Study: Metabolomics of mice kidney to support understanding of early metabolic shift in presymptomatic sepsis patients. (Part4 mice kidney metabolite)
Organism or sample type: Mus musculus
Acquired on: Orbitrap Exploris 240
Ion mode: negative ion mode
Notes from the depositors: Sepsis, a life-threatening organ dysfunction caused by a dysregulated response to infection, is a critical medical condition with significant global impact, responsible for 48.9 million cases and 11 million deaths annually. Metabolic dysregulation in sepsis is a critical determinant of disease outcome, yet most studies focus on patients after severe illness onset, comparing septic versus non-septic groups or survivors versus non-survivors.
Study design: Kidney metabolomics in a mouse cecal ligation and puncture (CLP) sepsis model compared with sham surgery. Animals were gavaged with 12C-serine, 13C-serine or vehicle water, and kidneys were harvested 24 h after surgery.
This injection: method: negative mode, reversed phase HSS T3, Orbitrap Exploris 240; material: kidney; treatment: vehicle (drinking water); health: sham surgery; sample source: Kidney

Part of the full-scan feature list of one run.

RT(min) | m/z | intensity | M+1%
6.95 | 839.421 | 1.3e5 | 93
6.95 | 377.070 | 1.2e5 | -
6.95 | 384.174 | 1.1e5 | -
6.95 | 73.484 | 1.0e5 | -
6.95 | 784.893 | 1.0e5 | -
6.95 | 306.159 | 8.7e4 | -
6.95 | 427.293 | 8.1e4 | -
6.95 | 75.984 | 7.9e4 | -
6.95 | 872.455 | 7.0e4 | -
6.95 | 727.348 | 6.9e4 | -
6.95 | 890.444 | 6.4e4 | -
6.96 | 827.882 | 4.1e5 | 99
6.96 | 102.949 | 3.0e5 | -
6.96 | 653.800 | 3.0e5 | 73
6.96 | 164.035 | 2.9e5 | -
6.96 | 613.356 | 1.5e5 | -
6.96 | 566.262 | 1.2e5 | -
6.96 | 438.224 | 9.0e4 | -
6.96 | 475.257 | 7.5e4 | -
6.96 | 346.180 | 7.4e4 | -
6.96 | 685.851 | 6.8e4 | -
6.98 | 378.203 | 5.4e5 | 16
6.98 | 758.384 | 5.2e5 | 46
6.98 | 472.260 | 4.0e5 | 35
6.98 | 659.382 | 3.1e5 | -
6.98 | 362.208 | 2.1e5 | -
6.98 | 429.235 | 2.0e5 | -
6.98 | 364.188 | 1.9e5 | -
6.98 | 349.150 | 1.8e5 | -
6.98 | 792.363 | 1.8e5 | 67
6.98 | 433.192 | 1.8e5 | -
6.98 | 622.303 | 1.5e5 | -
6.98 | 242.140 | 1.5e5 | -
6.98 | 769.403 | 1.3e5 | 90
6.98 | 687.347 | 9.6e4 | -
6.98 | 563.233 | 8.9e4 | -
6.98 | 495.246 | 7.8e4 | -
6.98 | 492.195 | 7.4e4 | -
6.98 | 637.285 | 6.3e4 | -
6.98 | 660.337 | 6.3e4 | -
